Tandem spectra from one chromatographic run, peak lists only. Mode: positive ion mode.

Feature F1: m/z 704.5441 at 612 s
{"ions": [[190.1190, 0.46], [245.1143, 0.41], [286.1416, 0.57], [287.1502, 0.22], [304.1530, 0.72], [322.1608, 0.74], [323.1633, 0.39], [350.1525, 0.60], [434.2874, 0.65], [462.2804, 0.55], [463.2850, 0.32], [591.3951, 0.28], [592.4229, 0.25], [704.5436, 1.00]]}

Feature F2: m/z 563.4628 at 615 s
{"ions": [[98.9197, 0.22], [98.9846, 0.37], [135.9691, 0.15], [310.3374, 0.14], [311.3122, 0.14], [330.8459, 0.15], [349.2606, 0.22], [421.0544, 0.14], [453.2866, 0.19], [478.4284, 0.15], [518.2759, 0.20], [524.4259, 0.14], [561.3415, 0.37], [563.4618, 1.00]]}

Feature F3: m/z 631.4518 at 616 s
{"ions": [[139.0704, 0.06], [335.2487, 0.05], [342.0232, 0.05], [386.9937, 0.06], [391.3246, 0.06], [399.1795, 0.05], [518.0398, 0.05], [563.4626, 1.00], [564.4681, 0.27], [565.4606, 0.12], [621.8762, 0.05], [622.0334, 0.29], [623.0356, 0.07], [629.4577, 0.09]]}

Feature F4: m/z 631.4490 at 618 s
{"ions": [[124.0901, 0.14], [191.0386, 0.13], [210.0869, 0.15], [217.1118, 0.17], [292.0452, 0.13], [303.1977, 0.18], [305.0803, 0.14], [436.2090, 0.16], [563.4614, 1.00], [564.4564, 0.17], [567.0106, 0.17], [589.4428, 0.15], [629.4491, 0.91], [631.4507, 0.28]]}

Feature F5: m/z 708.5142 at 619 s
{"ions": [[287.1488, 0.09], [439.2008, 0.20], [495.2625, 1.00], [496.2728, 0.32], [551.3274, 0.86], [552.3470, 0.13], [553.3309, 0.11], [553.3621, 0.08], [607.3902, 0.72], [608.3942, 0.29], [663.4468, 0.35], [664.4508, 0.21], [665.4703, 0.08], [705.3964, 0.10]]}

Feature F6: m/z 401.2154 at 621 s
{"ions": [[126.9660, 0.08], [154.0061, 0.05], [191.1608, 0.06], [246.0898, 0.14], [248.0716, 0.05], [265.9442, 0.05], [269.9350, 0.05], [324.6534, 0.15], [352.6747, 1.00], [353.1810, 0.28], [353.6743, 0.45], [354.1730, 0.15], [354.6775, 0.08], [389.2075, 0.06]]}

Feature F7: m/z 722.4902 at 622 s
{"ions": [[439.2011, 0.05], [495.2644, 0.24], [496.2662, 0.08], [497.2698, 0.01], [551.3276, 0.23], [552.3304, 0.08], [553.3242, 0.01], [607.3911, 0.19], [608.3938, 0.06], [609.3988, 0.02], [663.4547, 0.08], [664.4619, 0.03], [685.4360, 1.00], [686.4386, 0.04]]}

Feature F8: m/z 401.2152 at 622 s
{"ions": [[115.9581, 0.18], [117.9553, 0.21], [248.0702, 0.18], [271.1030, 0.44], [275.1010, 0.16], [278.0823, 0.16], [325.1490, 0.29], [345.1722, 0.27], [352.6744, 1.00], [353.1782, 0.69], [353.6737, 0.46], [354.1800, 0.66], [355.1682, 0.19], [358.9854, 0.32]]}

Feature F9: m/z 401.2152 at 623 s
{"ions": [[151.9680, 0.09], [155.0111, 0.09], [161.1350, 0.09], [261.9466, 0.12], [316.9399, 0.11], [340.9883, 0.12], [345.1562, 0.10], [352.6768, 1.00], [353.1790, 0.22], [353.6769, 0.39], [354.3674, 0.10], [357.9818, 0.13], [373.9839, 0.09], [375.9755, 0.10]]}

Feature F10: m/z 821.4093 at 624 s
{"ions": [[119.0823, 0.10], [128.0330, 0.10], [161.0828, 0.11], [219.1689, 0.12], [234.1407, 0.09], [418.9856, 0.09], [421.0182, 0.11], [537.3807, 0.09], [563.4507, 0.11], [632.4643, 0.10], [685.4350, 1.00], [686.4246, 0.26], [818.5867, 0.15], [819.5576, 0.09]]}

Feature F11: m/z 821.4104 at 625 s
{"ions": [[162.0991, 0.12], [300.9594, 0.16], [302.8400, 0.14], [437.9783, 0.17], [684.9815, 0.12], [685.3804, 0.21], [685.4338, 1.00], [686.4418, 0.48], [751.5058, 0.12], [753.3785, 0.13], [758.1354, 0.15], [776.9407, 0.18], [777.5771, 0.17], [817.6428, 0.12]]}

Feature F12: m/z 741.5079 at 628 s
{"ions": [[115.9623, 0.09], [133.9822, 0.08], [195.0096, 0.11], [301.0679, 0.06], [359.2527, 0.08], [363.1589, 0.08], [375.9570, 0.10], [439.0538, 0.06], [483.0445, 0.08], [590.4371, 0.09], [615.3845, 0.10], [685.4480, 0.16], [698.4730, 0.07], [741.5120, 1.00]]}

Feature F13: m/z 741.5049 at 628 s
{"ions": [[101.0611, 0.06], [198.9680, 0.07], [227.9554, 0.04], [321.9769, 0.03], [367.2315, 0.03], [434.1949, 0.03], [559.5135, 0.04], [575.4342, 0.03], [651.4351, 0.03], [685.4471, 0.05], [697.1588, 0.03], [738.8257, 0.04], [739.4094, 0.03], [741.5012, 1.00]]}

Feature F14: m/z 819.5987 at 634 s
{"ions": [[114.0593, 0.14], [173.0783, 0.14], [189.0114, 0.08], [229.1044, 0.08], [293.1991, 0.11], [295.1540, 0.10], [307.1184, 0.20], [403.3041, 0.09], [548.9966, 0.10], [685.4130, 0.10], [705.4628, 0.12], [732.4819, 0.11], [817.5784, 0.46], [819.5873, 1.00]]}

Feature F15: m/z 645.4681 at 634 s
{"ions": [[197.0944, 0.12], [251.1034, 0.13], [276.0606, 0.09], [287.1988, 0.09], [333.1286, 0.10], [364.2679, 0.13], [375.2602, 0.11], [474.9203, 0.11], [577.4818, 1.00], [578.4191, 0.10], [578.4833, 0.74], [602.4505, 0.10], [623.9211, 0.09], [641.9442, 0.08]]}

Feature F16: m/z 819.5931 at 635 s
{"ions": [[105.0668, 0.16], [115.9541, 0.09], [119.0820, 0.10], [158.1521, 0.10], [212.0226, 0.09], [232.0884, 0.14], [705.4437, 0.18], [705.4714, 0.14], [707.4672, 0.16], [708.4368, 0.10], [708.4835, 0.10], [815.5568, 0.12], [817.6000, 0.20], [819.5945, 1.00]]}

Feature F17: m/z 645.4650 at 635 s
{"ions": [[133.0997, 0.15], [133.9658, 0.15], [165.0224, 0.13], [235.0817, 0.14], [237.1240, 0.12], [294.1201, 0.15], [305.1660, 0.14], [513.3961, 0.11], [524.4208, 0.10], [575.4738, 0.16], [577.4805, 1.00], [578.4689, 0.37], [578.4992, 0.26], [642.5395, 0.11]]}

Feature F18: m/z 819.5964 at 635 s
{"ions": [[226.9496, 0.13], [261.0168, 0.16], [389.2515, 0.11], [390.1813, 0.13], [395.1402, 0.10], [575.4839, 0.10], [594.9703, 0.10], [685.4432, 0.17], [707.4612, 0.11], [708.4650, 0.15], [815.5432, 0.09], [817.5371, 0.11], [817.6471, 0.11], [819.5927, 1.00]]}

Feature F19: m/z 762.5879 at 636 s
{"ions": [[130.9971, 0.15], [133.9719, 0.11], [226.9689, 0.11], [288.1193, 0.14], [334.1269, 0.14], [494.3597, 0.17], [495.3508, 0.22], [538.2336, 0.13], [557.5284, 0.12], [626.5094, 0.14], [650.5302, 0.16], [745.6996, 0.17], [758.6094, 0.15], [762.5779, 1.00]]}

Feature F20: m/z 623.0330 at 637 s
{"ions": [[288.9285, 0.08], [291.9345, 0.10], [331.9454, 0.10], [351.9592, 0.12], [393.9612, 0.14], [415.9803, 0.09], [455.9868, 0.19], [457.9803, 0.08], [475.9895, 0.14], [477.9896, 0.25], [540.0104, 0.84], [541.0000, 0.14], [558.0165, 0.16], [623.0348, 1.00]]}

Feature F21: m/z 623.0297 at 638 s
{"ions": [[186.9638, 0.08], [331.9487, 0.09], [351.9581, 0.14], [371.9669, 0.08], [393.9631, 0.25], [413.9799, 0.18], [455.9928, 0.25], [457.9835, 0.10], [475.9949, 0.19], [477.9886, 0.58], [540.0069, 0.77], [541.0023, 0.15], [558.0299, 0.38], [623.0300, 1.00]]}

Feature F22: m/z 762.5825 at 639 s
{"ions": [[101.0680, 0.12], [102.0654, 0.20], [195.0117, 0.11], [242.8399, 0.11], [279.0732, 0.12], [305.1765, 0.14], [324.1452, 0.13], [350.9977, 0.11], [494.3486, 0.19], [606.3932, 0.13], [606.4812, 0.16], [651.4601, 0.27], [686.8198, 0.13], [762.5875, 1.00]]}

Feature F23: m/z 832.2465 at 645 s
{"ions": [[221.0813, 0.60], [225.0418, 0.54], [239.0909, 1.00], [282.0569, 0.22], [299.0583, 0.95], [341.0161, 0.29], [342.0155, 0.32], [344.9721, 0.36], [355.0613, 0.47], [356.0720, 0.40], [357.0580, 0.26], [391.2792, 0.27], [401.0759, 0.22], [415.0229, 0.28]]}

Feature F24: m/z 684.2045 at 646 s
{"ions": [[149.0460, 0.28], [221.0810, 0.31], [225.0424, 0.25], [239.0906, 0.40], [266.9988, 0.30], [285.0042, 0.25], [341.0138, 1.00], [342.0169, 0.26], [355.0718, 0.78], [356.0672, 0.34], [359.0283, 0.55], [361.0216, 0.29], [429.0850, 0.60], [431.0786, 0.27]]}

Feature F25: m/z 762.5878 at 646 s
{"ions": [[101.0671, 0.05], [216.1326, 0.05], [306.1268, 0.06], [334.1315, 0.06], [474.3297, 0.08], [494.3398, 0.15], [538.3370, 0.11], [576.3850, 0.05], [604.4657, 0.09], [650.4592, 0.19], [651.4640, 0.09], [652.4741, 0.05], [760.5543, 0.05], [762.5827, 1.00]]}

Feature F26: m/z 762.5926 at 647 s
{"ions": [[128.0318, 0.24], [158.9666, 0.28], [186.9949, 0.20], [227.1125, 0.29], [260.1274, 0.30], [464.2647, 0.28], [474.3297, 0.30], [506.3913, 0.22], [650.4534, 1.00], [651.4453, 0.21], [651.4733, 0.26], [706.5609, 0.25], [739.8301, 0.24], [759.8044, 0.20]]}

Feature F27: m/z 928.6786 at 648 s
{"ions": [[226.9466, 0.19], [266.9652, 0.12], [269.0650, 0.12], [373.1901, 0.12], [386.3356, 0.19], [488.8311, 0.14], [497.0154, 0.16], [692.3354, 0.14], [857.1557, 0.15], [872.6760, 0.12], [924.3940, 0.14], [926.5371, 0.17], [926.6414, 0.12], [928.6926, 1.00]]}

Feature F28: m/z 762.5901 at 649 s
{"ions": [[216.1405, 0.09], [219.0622, 0.06], [262.1401, 0.09], [270.0663, 0.06], [306.1303, 0.07], [362.1995, 0.17], [492.3274, 0.09], [538.3357, 0.30], [539.3241, 0.07], [606.4701, 0.07], [650.4553, 0.31], [651.4661, 0.10], [727.0224, 0.06], [762.5847, 1.00]]}

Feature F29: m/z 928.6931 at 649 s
{"ions": [[143.9838, 0.20], [179.1407, 0.15], [217.0764, 0.19], [437.9713, 0.14], [438.2820, 0.15], [496.9982, 0.15], [518.9547, 0.17], [521.3121, 0.14], [571.0134, 0.14], [609.0350, 0.27], [843.4551, 0.16], [869.6638, 0.20], [926.7031, 0.16], [928.6893, 1.00]]}

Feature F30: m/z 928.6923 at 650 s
{"ions": [[170.9829, 0.11], [175.0957, 0.10], [177.0541, 0.16], [272.9755, 0.12], [285.0345, 0.13], [418.9029, 0.11], [758.6292, 0.11], [799.0125, 0.12], [817.5433, 0.11], [860.3968, 0.10], [884.7695, 0.11], [926.6729, 0.11], [926.7166, 0.13], [928.6966, 1.00]]}

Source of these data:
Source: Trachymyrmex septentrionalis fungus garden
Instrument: maXis
Extract: DCM:MeOH 2:1
Method: C18 UHPLC, maXis Q-TOF ESI
Material: fungus garden
Dataset: 20180213 NSF FGA metadata MassIVE
